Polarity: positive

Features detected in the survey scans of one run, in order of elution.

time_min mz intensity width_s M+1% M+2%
0.09 158.005 1.3e1 3 - -
0.10 258.892 1.4e1 5 - -
0.18 145.934 2.7e1 5 - -
0.19 143.959 2.3e1 6 - -
0.20 117.939 2.4e1 10 - -
0.20 143.965 2.1e1 5 - -
0.20 114.969 1.4e1 6 - -
0.22 186.959 2.8e1 15 - -
0.27 135.945 1.1e1 3 - -
0.29 117.936 2.6e1 8 - -
0.30 139.027 1.1e1 3 - -
0.31 142.965 1.6e1 5 - -
0.35 145.931 2.2e1 3 - -
0.37 111.030 1.2e1 2 - -
0.38 139.969 1.3e1 4 - -
0.39 135.948 1.6e1 13 - -
0.43 139.966 1.2e1 3 - -
0.46 118.944 1.3e1 4 - -
0.48 145.929 2.3e1 6 - -
0.52 135.943 1.2e1 6 - -
0.53 258.887 1.4e1 7 - -
0.55 143.960 2.7e1 11 - -
0.55 186.958 2.4e1 7 - -
0.55 111.030 1.2e1 7 - -
0.60 139.027 1.2e1 6 - -
0.63 135.949 1.5e1 8 - -
0.63 118.946 1.7e1 4 - -
0.63 195.915 1.3e1 3 - -
0.68 146.166 4.6e1 6 - -
0.68 145.940 1.7e1 3 - -
0.69 156.017 1.9e1 4 - -
0.70 133.000 3.7e1 4 - -
0.70 152.037 3.1e1 4 - -
0.70 759.826 2.4e1 4 - -
0.70 105.964 1.5e1 4 - -
0.71 754.858 5.5e1 2 - -
0.71 611.880 5.2e1 3 - -
0.71 556.859 5.1e1 4 - -
0.71 757.826 5.0e1 3 - -
0.71 870.824 4.7e1 3 - -
0.71 584.889 4.6e1 3 - -
0.71 868.834 3.6e1 3 - -
0.71 185.962 3.6e1 5 - -
0.71 786.817 3.4e1 4 - -
0.71 585.888 3.2e1 3 - -
0.71 900.793 3.1e1 3 - -
0.71 899.787 3.0e1 3 - -
0.71 110.680 2.8e1 3 - -
0.71 713.798 2.7e1 4 - -
0.71 500.896 2.7e1 4 - -
0.71 616.848 2.7e1 3 - -
0.71 354.933 2.2e1 3 - -
0.71 760.812 2.1e1 3 - -
0.71 597.827 1.8e1 3 - -
0.71 698.862 1.7e1 3 - -
0.71 812.827 1.7e1 4 - -
0.71 102.024 1.7e1 4 - -
0.71 216.915 1.6e1 3 - -
0.72 256.941 5.1e1 3 - -
0.72 646.841 4.7e1 3 - -
0.72 497.906 4.3e1 3 - -
0.72 499.899 4.3e1 3 - -
0.72 869.827 4.1e1 3 - -
0.72 446.821 3.7e1 2 - -
0.72 244.869 3.5e1 3 - -
0.72 116.988 3.4e1 4 - -
0.72 842.821 2.7e1 3 - -
0.72 110.318 2.4e1 3 - -
0.72 724.863 1.8e1 3 - -
0.72 170.069 1.6e1 4 - -
0.72 942.776 1.1e1 3 - -
0.73 100.026 5.5e1 5 - -
0.73 263.933 4.9e1 3 - -
0.73 327.896 4.7e1 4 - -
0.73 498.901 4.7e1 4 - -
0.73 123.042 4.6e1 4 - -
0.73 481.854 4.4e1 3 - -
0.73 558.851 3.8e1 3 - -
0.73 105.003 3.5e1 4 - -
0.73 115.992 3.2e1 4 - -
0.74 222.909 3.6e1 3 - -
0.74 149.954 1.7e1 3 - -
0.74 228.969 1.7e1 4 - -
0.74 117.949 2.7e1 4 - -
0.85 414.802 5.3e1 2 - -
0.85 158.918 5.6e1 5 - -
0.85 120.068 4.4e1 3 - -
0.87 169.060 4.9e1 4 - -
0.87 199.044 4.9e1 4 - -
0.87 247.057 3.1e1 3 - -
0.87 285.011 1.7e1 3 - -
0.89 204.059 3.3e1 3 - -
0.89 710.990 2.4e1 2 - -
0.94 432.168 4.5e1 2 - -
0.94 652.233 3.8e1 2 - -
0.94 175.110 2.9e1 5 - -
0.95 514.122 5.7e1 3 - -
0.95 805.185 4.7e1 5 - -
0.95 1467.434 4.1e1 2 - -
0.95 775.133 2.4e1 4 - -
0.96 836.125 4.3e1 4 - -
0.96 134.047 3.7e1 4 - -
0.96 776.108 3.4e1 6 - -
0.96 396.037 5.5e1 4 - -
0.96 275.994 4.5e1 10 - -
0.96 537.082 4.4e1 6 - -
0.97 185.011 5.3e1 2 - -
0.97 827.175 5.0e1 8 - -
0.97 979.053 3.5e1 5 - -
0.97 897.072 2.7e1 4 - -
0.97 463.071 2.4e1 8 - -
0.98 229.156 4.7e1 3 - -
0.98 174.892 3.2e1 5 - -
0.98 553.056 2.8e1 3 - -
0.98 493.051 2.2e1 4 - -
0.99 157.012 5.6e1 6 - -
0.99 636.956 5.4e1 6 - -
0.99 575.038 1.9e1 4 - -
1.00 485.053 4.1e1 7 - -
1.00 382.965 1.6e1 4 - -
1.01 203.054 3.3e1 7 - -
1.01 995.044 2.5e1 5 - -
1.01 102.053 1.7e1 5 - -
1.01 554.961 2.7e1 3 - -
1.01 723.172 1.7e1 3 - -
1.01 896.043 1.2e1 4 - -
1.01 912.010 1.1e1 4 - -
1.02 499.113 1.9e1 5 - -
1.03 837.141 2.3e1 4 - -
1.03 369.916 1.2e1 4 - -
1.04 495.014 4.5e1 4 - -
1.04 384.077 3.7e1 5 - -
1.04 113.966 1.6e1 4 - -
1.07 463.063 3.0e1 8 - -
1.07 134.044 1.7e1 4 - -
1.08 248.051 1.7e1 3 - -
1.08 258.107 1.3e1 2 - -
1.12 321.955 1.7e1 4 - -
1.12 105.111 1.5e1 6 - -
1.12 433.015 1.8e1 4 - -
1.12 258.110 1.1e1 4 - -
1.13 203.054 1.7e1 7 - -
1.13 113.965 1.6e1 3 - -
1.13 139.032 1.5e1 3 - -
1.13 254.969 1.2e1 4 - -
1.14 324.005 1.1e1 5 - -
1.15 543.121 2.0e1 6 - -
1.15 463.046 1.5e1 5 - -
1.17 128.950 1.4e1 8 - -
1.18 169.014 2.2e1 5 - -
1.18 248.052 1.5e1 5 - -
1.18 105.108 1.1e1 7 - -
1.18 134.046 1.3e1 8 - -
1.18 113.021 1.1e1 9 - -
1.21 325.046 2.9e1 4 - -
1.21 147.077 2.0e1 3 - -
1.21 143.033 1.4e1 7 - -
1.23 276.113 2.4e1 4 - -
1.23 366.108 2.8e1 6 - -
1.24 157.015 2.6e1 4 - -
1.25 382.077 3.2e1 8 - -
1.25 127.042 1.5e1 8 - -
1.25 147.075 1.5e1 3 - -
1.25 516.992 1.1e1 3 - -
1.26 113.965 2.1e1 4 - -
1.26 130.965 2.0e1 7 - -
1.26 276.119 1.1e1 2 - -
1.27 130.047 2.5e1 6 - -
1.27 127.038 1.6e1 11 - -
1.30 460.204 2.8e1 5 - -
1.30 129.017 1.4e1 8 - -
1.32 130.089 3.4e1 2 - -
1.32 356.156 2.9e1 3 - -
1.32 112.052 2.3e1 4 - -
1.33 136.062 4.7e1 3 - -
1.33 116.072 1.7e1 2 - -
1.34 307.084 2.0e1 4 - -
1.34 364.064 5.2e1 2 - -
1.34 169.019 2.0e1 4 - -
1.35 130.966 1.7e1 8 - -
1.35 189.042 1.1e1 4 - -
1.36 130.050 2.6e1 11 - -
1.37 247.042 5.0e1 8 - -
1.38 227.022 3.0e1 5 - -
1.38 128.952 2.1e1 19 - -
1.38 115.039 1.7e1 10 - -
1.40 263.018 2.3e1 5 - -
1.40 242.989 2.8e1 6 - -
1.40 382.084 1.3e1 4 - -
1.41 175.026 1.3e1 3 - -
1.43 231.006 2.9e1 4 - -
1.44 104.053 2.9e1 7 - -
1.45 261.056 4.4e1 18 - -
1.45 134.040 1.3e1 3 - -
1.46 269.973 1.4e1 4 - -
1.48 335.945 2.1e1 6 - -
1.49 314.978 1.2e1 4 - -
1.50 125.024 3.4e1 8 - -
1.50 130.048 2.3e1 3 - -
1.51 148.060 2.1e1 10 - -
